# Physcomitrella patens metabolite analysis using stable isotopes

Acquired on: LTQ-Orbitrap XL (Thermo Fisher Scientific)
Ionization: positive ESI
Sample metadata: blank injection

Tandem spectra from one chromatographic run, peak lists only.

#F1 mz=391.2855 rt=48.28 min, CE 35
MZ;INTENSITY
149.0834;1.000
167.0023;0.228
259.2946;0.019
278.2903;0.035
278.9384;0.248

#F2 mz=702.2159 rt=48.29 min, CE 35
MZ;INTENSITY
251.1157;0.128
267.1480;0.151
281.2085;0.250
297.0746;0.128
341.1316;0.275
355.1551;0.360
371.0477;0.605
372.0605;0.194
428.9712;1.000
430.0716;0.577
444.8339;0.295
445.8562;0.518
590.0345;0.127
666.5939;0.496
667.6159;0.293
683.6679;0.134
684.5143;0.278
685.3865;0.192

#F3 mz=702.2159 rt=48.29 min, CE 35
MZ;INTENSITY
223.0438;0.176
281.1507;0.159
296.9114;0.192
341.1345;0.180
355.1487;0.204
356.2158;0.242
370.8334;0.387
371.8537;0.413
428.9318;0.574
429.9510;1.000
431.1036;0.311
445.0554;0.706
445.9207;0.599
446.8730;0.181
666.7289;0.162
667.4882;0.956
668.5644;0.384
684.9315;0.220

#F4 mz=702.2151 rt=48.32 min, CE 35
MZ;INTENSITY
207.1324;0.098
223.1512;0.157
249.1216;0.031
251.0573;0.030
265.1147;0.037
267.1064;0.155
281.0847;0.198
296.9940;0.156
325.1551;0.029
341.0245;0.195
355.0452;0.325
370.8948;0.495
428.9980;1.000
444.3547;0.095
445.0045;0.907
518.7806;0.069
650.5675;0.063
666.5406;0.476

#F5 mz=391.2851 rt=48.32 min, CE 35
MZ;INTENSITY
149.0467;1.000
167.0104;0.233
278.2655;0.041
279.0398;0.241

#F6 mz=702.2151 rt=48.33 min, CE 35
MZ;INTENSITY
223.0619;0.165
251.1455;0.099
267.1211;0.136
281.1129;0.187
341.1182;0.150
355.0225;0.353
370.9115;0.443
428.9636;1.000
430.0963;0.327
444.9151;0.761
445.8546;0.136
462.2789;0.093
650.4937;0.134
666.0354;0.371
666.7663;0.421
667.6622;0.259
684.3427;0.230
685.2408;0.152

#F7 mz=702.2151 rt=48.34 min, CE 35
MZ;INTENSITY
223.1511;0.152
266.9496;0.229
281.1342;0.192
341.1635;0.178
355.1335;0.353
356.1779;0.250
371.0253;0.403
372.0687;0.422
373.0898;0.162
429.0369;0.828
429.9847;0.997
430.9750;0.433
445.0147;0.719
446.0292;0.567
446.8904;0.319
666.8413;0.255
667.6382;1.000
668.6273;0.661

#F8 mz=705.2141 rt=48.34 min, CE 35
MZ;INTENSITY
269.0997;0.197
281.1966;0.240
355.1165;0.227
357.1008;0.204
370.8630;0.450
372.0488;0.272
373.0848;0.323
428.9839;0.413
430.0209;0.483
430.9356;1.000
431.9604;0.612
445.1373;0.365
445.9574;0.441
446.9275;0.654
447.8987;0.458
668.4305;0.388
669.4182;0.281
686.0993;0.210

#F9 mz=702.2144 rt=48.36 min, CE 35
MZ;INTENSITY
207.0747;0.078
223.1296;0.143
249.0984;0.028
251.0677;0.030
267.0258;0.131
281.1305;0.192
296.8968;0.152
314.1363;0.045
341.0460;0.181
355.1065;0.298
370.3924;0.046
371.0027;0.472
428.9858;1.000
444.8763;0.881
518.8038;0.083
650.5870;0.056
665.5291;0.057
666.4835;0.437

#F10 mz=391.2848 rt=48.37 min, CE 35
MZ;INTENSITY
149.0620;1.000
167.0246;0.227
259.9735;0.027
278.8704;0.290

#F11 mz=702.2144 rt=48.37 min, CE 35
MZ;INTENSITY
222.9465;0.097
267.0398;0.175
281.0663;0.238
297.0159;0.141
341.1285;0.221
355.0690;0.316
355.9832;0.129
370.9189;0.559
371.9819;0.271
428.9093;1.000
429.9620;0.435
444.8892;0.953
445.9822;0.462
518.5275;0.075
666.5574;0.733
667.5078;0.417
684.0200;0.168
684.8592;0.336

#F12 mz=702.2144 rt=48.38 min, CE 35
MZ;INTENSITY
222.9769;0.155
281.0920;0.230
342.1823;0.154
355.1264;0.163
356.0383;0.187
371.0997;0.371
372.0151;0.235
373.0104;0.238
429.0159;0.494
429.9957;0.721
431.0611;0.405
445.0169;0.430
446.0086;0.802
446.9531;0.307
666.4513;0.162
667.5375;1.000
668.4788;0.407
685.4669;0.167

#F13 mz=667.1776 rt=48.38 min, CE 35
MZ;INTENSITY
324.9913;0.076
341.2367;0.426
355.2666;0.081
358.6554;0.070
399.0781;0.157
428.3654;0.102
429.0445;1.000
444.7883;0.102
449.4783;0.109
523.3064;0.116
596.5081;0.073
607.5983;0.094
610.5851;0.093
616.1428;0.105
621.1553;0.096
648.2940;0.547
649.4317;0.623
650.3681;0.145

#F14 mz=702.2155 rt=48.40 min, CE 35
MZ;INTENSITY
207.0782;0.091
223.1444;0.154
249.1142;0.029
251.1495;0.025
265.1929;0.028
267.0200;0.137
281.0560;0.197
296.9623;0.131
341.0592;0.171
355.0554;0.304
370.3824;0.047
371.0134;0.441
429.0191;0.991
444.8808;1.000
518.8218;0.075
650.1653;0.056
650.8908;0.022
666.4648;0.496

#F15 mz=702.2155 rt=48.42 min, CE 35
MZ;INTENSITY
223.0299;0.134
267.0443;0.209
281.1924;0.217
341.0533;0.162
355.0656;0.234
356.0563;0.130
370.9050;0.542
371.8971;0.141
428.9363;1.000
430.1691;0.245
444.5419;0.283
445.1739;0.894
445.9470;0.150
666.0070;0.131
666.6179;0.476
667.4877;0.201
684.6160;0.206
685.5388;0.130

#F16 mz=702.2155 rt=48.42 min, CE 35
MZ;INTENSITY
281.0451;0.361
341.0605;0.250
354.9438;0.268
356.1990;0.335
357.2052;0.241
370.9918;0.553
371.9346;0.508
373.0041;0.451
429.1025;0.590
430.0725;0.910
430.9862;0.852
445.0667;0.693
445.9918;0.813
446.8737;0.414
667.4464;1.000
668.4759;0.447
685.3369;0.402
686.1475;0.284

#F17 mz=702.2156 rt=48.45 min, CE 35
MZ;INTENSITY
207.1273;0.082
223.0767;0.135
250.9688;0.042
265.0653;0.028
267.1222;0.107
281.0834;0.209
297.0501;0.133
314.0222;0.036
314.7117;0.026
341.1519;0.184
355.1804;0.297
370.8915;0.501
428.9723;1.000
444.2743;0.069
444.9097;0.803
518.7233;0.085
650.3339;0.062
666.4269;0.444

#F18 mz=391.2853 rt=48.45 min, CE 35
MZ;INTENSITY
149.0863;1.000
166.9973;0.227
258.8941;0.011
279.0034;0.233

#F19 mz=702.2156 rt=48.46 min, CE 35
MZ;INTENSITY
223.0674;0.219
267.1881;0.118
281.2236;0.317
296.7498;0.152
341.0427;0.205
355.1840;0.342
356.1637;0.146
371.0223;0.460
371.9814;0.218
428.8886;1.000
430.0251;0.632
444.8815;0.809
445.9078;0.420
503.1636;0.145
666.5706;0.351
667.7081;0.480
683.8336;0.156
685.1217;0.389

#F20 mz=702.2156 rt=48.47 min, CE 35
MZ;INTENSITY
267.0289;0.158
281.1340;0.237
297.9261;0.119
341.0370;0.276
355.1735;0.231
356.0264;0.263
370.9058;0.366
372.0087;0.396
428.9264;0.465
429.9995;0.841
430.9127;0.262
445.0282;0.614
445.9751;0.691
446.9776;0.286
667.0103;0.468
667.7255;1.000
668.7828;0.296
685.7766;0.230

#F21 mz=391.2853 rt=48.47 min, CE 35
MZ;INTENSITY
149.0544;1.000
150.1280;0.139
166.9546;0.223
168.1761;0.028
195.1583;0.012
259.2767;0.014
261.7109;0.014
278.0993;0.035
278.8938;0.295
279.9452;0.096

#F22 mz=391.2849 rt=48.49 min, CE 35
MZ;INTENSITY
149.0260;1.000
167.1220;0.219
258.8295;0.011
278.9809;0.277

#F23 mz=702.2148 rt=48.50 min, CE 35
MZ;INTENSITY
207.0857;0.052
223.1608;0.141
251.0913;0.053
267.0493;0.196
281.1365;0.141
296.9550;0.102
325.0704;0.063
341.1260;0.311
355.0409;0.350
370.9686;0.438
428.9393;1.000
444.9159;0.568
518.9333;0.070
589.4690;0.050
665.3980;0.044
666.5759;0.552
683.6287;0.151
684.5323;0.045

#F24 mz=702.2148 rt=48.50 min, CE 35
MZ;INTENSITY
207.0737;0.106
223.1998;0.112
265.1374;0.086
267.0266;0.180
281.0834;0.130
296.8993;0.190
341.1163;0.212
355.0794;0.319
371.1815;0.465
428.8995;1.000
430.0530;0.249
444.8687;0.821
445.9914;0.136
665.8370;0.091
666.5795;0.761
667.6050;0.217
683.6843;0.102
685.3547;0.219

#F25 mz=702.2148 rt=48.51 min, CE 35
MZ;INTENSITY
267.0864;0.211
281.0845;0.202
296.8359;0.171
341.0550;0.319
342.1968;0.212
354.9932;0.226
356.2721;0.287
371.0338;0.471
372.0113;0.334
428.9330;0.466
430.0592;0.836
430.9369;0.375
444.8874;0.563
445.8309;1.000
447.0005;0.304
667.4626;0.904
668.4923;0.433
685.5881;0.208

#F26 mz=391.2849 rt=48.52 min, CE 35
MZ;INTENSITY
139.0631;0.011
149.0779;1.000
150.1220;0.168
167.0770;0.223
168.1250;0.053
195.1598;0.013
260.0047;0.134
260.9185;0.070
278.9261;0.279
279.9466;0.088

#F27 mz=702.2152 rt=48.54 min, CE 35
MZ;INTENSITY
207.0571;0.079
223.1533;0.142
249.0779;0.030
251.1141;0.026
267.0084;0.145
281.1617;0.174
296.9478;0.154
313.9157;0.028
314.7260;0.038
341.1035;0.184
355.0991;0.290
370.9135;0.572
428.9893;1.000
444.8549;0.911
518.7480;0.073
650.4521;0.083
665.5553;0.050
666.5059;0.495

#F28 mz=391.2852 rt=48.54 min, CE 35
MZ;INTENSITY
149.0706;1.000
166.9952;0.226
279.0748;0.200

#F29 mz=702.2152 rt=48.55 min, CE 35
MZ;INTENSITY
207.1217;0.066
223.1743;0.130
267.1252;0.100
281.0762;0.257
296.9991;0.098
341.0837;0.174
355.1075;0.291
370.9291;0.359
429.0137;1.000
429.9504;0.169
444.8862;0.873
445.9120;0.111
503.1342;0.112
518.8320;0.095
641.3467;0.067
665.8498;0.153
666.6865;0.593
685.1659;0.198

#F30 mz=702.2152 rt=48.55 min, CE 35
MZ;INTENSITY
267.1350;0.147
281.0778;0.198
341.1041;0.194
343.0494;0.167
355.0377;0.159
356.1539;0.306
370.9537;0.436
372.0035;0.330
372.9883;0.145
429.0113;0.798
429.9999;0.820
431.0011;0.316
444.8855;0.539
445.8314;0.860
446.9951;0.219
667.5029;1.000
668.3730;0.391
686.2225;0.177
